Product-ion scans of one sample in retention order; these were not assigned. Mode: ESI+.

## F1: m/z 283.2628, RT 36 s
BEGIN PEAKS
55.0547,63.70
57.0704,90.71
69.0702,76.43
70.0654,100.00
71.0858,68.79
83.0856,59.06
84.0809,75.56
89.0597,69.90
97.1012,67.17
208.0607,68.89
END PEAKS

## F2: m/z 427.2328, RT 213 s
BEGIN PEAKS
79.0544,55.66
81.0337,56.49
81.0701,82.32
93.0700,48.88
95.0856,48.10
116.0707,74.85
128.0710,100.00
315.1681,55.96
355.1902,85.50
373.2014,44.17
END PEAKS

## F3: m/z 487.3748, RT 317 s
BEGIN PEAKS
57.0703,10.33
81.0700,22.64
95.0855,15.27
97.1014,11.07
109.1015,14.12
119.0857,14.92
121.1015,10.98
123.1170,12.15
133.1013,14.86
487.3755,100.00
END PEAKS

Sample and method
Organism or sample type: Homo sapiens
Acquired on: Q Exactive
Study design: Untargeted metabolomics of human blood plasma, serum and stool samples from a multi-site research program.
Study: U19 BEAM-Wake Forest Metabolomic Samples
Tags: Serum, Plasma, Fecal
